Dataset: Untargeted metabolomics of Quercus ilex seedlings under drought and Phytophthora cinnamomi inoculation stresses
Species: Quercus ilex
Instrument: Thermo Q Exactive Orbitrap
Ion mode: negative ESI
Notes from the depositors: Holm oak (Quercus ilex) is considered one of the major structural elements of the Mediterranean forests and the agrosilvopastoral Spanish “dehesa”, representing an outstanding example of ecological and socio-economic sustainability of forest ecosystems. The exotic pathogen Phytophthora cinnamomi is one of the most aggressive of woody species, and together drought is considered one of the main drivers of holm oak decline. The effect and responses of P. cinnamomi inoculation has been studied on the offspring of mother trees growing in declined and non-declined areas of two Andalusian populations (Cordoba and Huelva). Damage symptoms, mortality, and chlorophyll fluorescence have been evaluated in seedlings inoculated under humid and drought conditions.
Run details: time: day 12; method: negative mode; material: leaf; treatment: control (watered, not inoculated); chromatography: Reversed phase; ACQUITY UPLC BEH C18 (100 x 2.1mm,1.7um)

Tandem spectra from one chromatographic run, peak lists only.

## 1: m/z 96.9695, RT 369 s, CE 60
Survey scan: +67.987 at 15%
**0-10%** 96.9697
**30-100%** 78.9591

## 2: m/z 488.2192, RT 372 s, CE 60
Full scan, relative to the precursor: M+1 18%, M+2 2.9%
**0-10%** 69.9991 113.9890
**10-30%** 78.9591 96.9697
**30-100%** 68.9958 112.9857

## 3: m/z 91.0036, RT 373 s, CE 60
**30-100%** 60.6026 64.1757 68.6021 70.4656 85.0140

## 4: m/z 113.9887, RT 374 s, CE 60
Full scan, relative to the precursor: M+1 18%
**0-10%** 113.9891
**30-100%** 68.9958 69.9992

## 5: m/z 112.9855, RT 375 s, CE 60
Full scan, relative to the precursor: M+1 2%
**0-10%** 112.9857
**30-100%** 68.9958

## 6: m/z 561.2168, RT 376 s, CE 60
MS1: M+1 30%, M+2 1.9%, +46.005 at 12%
**0-10%** 71.0140 85.0296 96.9696 101.0244 195.2295 203.0731 205.0842 210.0358 223.0827 249.1103 255.0305 284.0333 285.0409 493.2296 519.1493
**10-30%** 59.0139 78.9591 227.0352 227.1294 447.0941 561.2177
**30-100%** 68.9958 112.9857

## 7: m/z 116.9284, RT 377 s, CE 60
**30-100%** 99.9259 116.9286

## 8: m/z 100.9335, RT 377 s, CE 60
**0-10%** 59.0138 73.0295
**10-30%** 83.9309
**30-100%** 100.9337

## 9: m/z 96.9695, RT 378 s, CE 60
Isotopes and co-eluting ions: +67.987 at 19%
**0-10%** 96.9697
**30-100%** 78.9591

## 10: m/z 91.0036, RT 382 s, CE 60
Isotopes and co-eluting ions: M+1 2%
**30-100%** 51.4500 55.3029 60.6646 63.9523 72.2660

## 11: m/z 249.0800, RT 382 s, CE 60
**0-10%** 58.9915 96.9601 169.1236
**10-30%** 60.9872 154.9739 249.0804
**30-100%** 68.9958 112.9857

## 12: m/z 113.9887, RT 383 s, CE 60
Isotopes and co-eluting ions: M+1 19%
**0-10%** 113.9890
**30-100%** 68.9958 69.9992

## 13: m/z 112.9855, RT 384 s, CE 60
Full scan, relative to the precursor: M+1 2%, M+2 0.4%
**0-10%** 112.9857
**30-100%** 68.9958

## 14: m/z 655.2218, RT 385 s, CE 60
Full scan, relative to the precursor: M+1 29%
**0-10%** 165.0565
**30-100%** 68.9958 112.9857

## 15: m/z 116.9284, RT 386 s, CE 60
**30-100%** 99.9259 116.9286

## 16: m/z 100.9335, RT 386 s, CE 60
**0-10%** 59.0139 73.0294
**10-30%** 83.9309
**30-100%** 100.9337

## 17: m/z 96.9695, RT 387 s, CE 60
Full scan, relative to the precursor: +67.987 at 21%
**0-10%** 96.9697
**30-100%** 78.9591

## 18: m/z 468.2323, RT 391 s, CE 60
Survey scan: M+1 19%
**30-100%** 68.9958 112.9857

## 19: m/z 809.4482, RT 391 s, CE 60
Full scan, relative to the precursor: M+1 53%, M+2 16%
**0-10%** 99.9259
**10-30%** 115.9208 130.9443
**30-100%** 100.9337

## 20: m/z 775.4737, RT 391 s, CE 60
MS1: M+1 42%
**30-100%** 78.9591 96.9697

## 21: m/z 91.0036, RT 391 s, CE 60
**30-100%** 53.6521 60.9265

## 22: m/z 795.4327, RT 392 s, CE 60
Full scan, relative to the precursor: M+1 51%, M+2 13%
**10-30%** 99.9259
**30-100%** 116.9286

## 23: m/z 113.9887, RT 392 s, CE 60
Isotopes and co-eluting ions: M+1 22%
**0-10%** 113.9889
**30-100%** 68.9958 69.9992

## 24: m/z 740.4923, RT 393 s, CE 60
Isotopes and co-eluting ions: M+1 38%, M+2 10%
**30-100%** 61.9884

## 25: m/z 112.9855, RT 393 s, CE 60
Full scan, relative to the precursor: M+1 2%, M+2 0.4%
**0-10%** 112.9857
**30-100%** 68.9958

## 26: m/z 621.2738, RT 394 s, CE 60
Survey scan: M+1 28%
**30-100%** 68.9958 112.9857

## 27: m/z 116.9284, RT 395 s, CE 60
**30-100%** 99.9259 116.9287

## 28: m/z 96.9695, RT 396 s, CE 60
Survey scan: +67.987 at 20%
**0-10%** 96.9697
**30-100%** 78.9591

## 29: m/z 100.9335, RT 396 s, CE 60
**0-10%** 59.0138 73.0295
**10-30%** 83.9309
**30-100%** 100.9337

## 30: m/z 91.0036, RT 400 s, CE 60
**30-100%** 73.5003 75.6169

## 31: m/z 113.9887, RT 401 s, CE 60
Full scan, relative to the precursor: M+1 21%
**0-10%** 113.9890
**30-100%** 68.9958 69.9992

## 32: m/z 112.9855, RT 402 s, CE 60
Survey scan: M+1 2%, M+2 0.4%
**0-10%** 112.9857
**30-100%** 68.9958

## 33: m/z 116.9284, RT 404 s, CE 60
**30-100%** 99.9259 116.9286

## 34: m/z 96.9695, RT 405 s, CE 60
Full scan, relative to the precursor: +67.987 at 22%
**0-10%** 96.9697
**30-100%** 78.9591

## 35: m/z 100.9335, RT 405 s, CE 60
**0-10%** 73.0295
**10-30%** 83.9309
**30-100%** 100.9337

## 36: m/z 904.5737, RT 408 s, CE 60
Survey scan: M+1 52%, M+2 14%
**0-10%** 110.9759 790.5824
**30-100%** 68.9958 112.9857

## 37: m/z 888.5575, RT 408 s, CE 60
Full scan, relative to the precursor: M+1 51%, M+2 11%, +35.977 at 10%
**30-100%** 78.9591 96.9697

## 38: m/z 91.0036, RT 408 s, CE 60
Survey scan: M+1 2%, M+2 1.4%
**30-100%** 51.4392 69.5386 83.1385 85.4015

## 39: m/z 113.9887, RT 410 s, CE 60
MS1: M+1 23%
**0-10%** 113.9890
**30-100%** 68.9958 69.9992

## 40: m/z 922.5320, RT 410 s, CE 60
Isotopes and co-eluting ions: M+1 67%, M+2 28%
**0-10%** 99.9258
**10-30%** 130.9443
**30-100%** 100.9337 115.9208
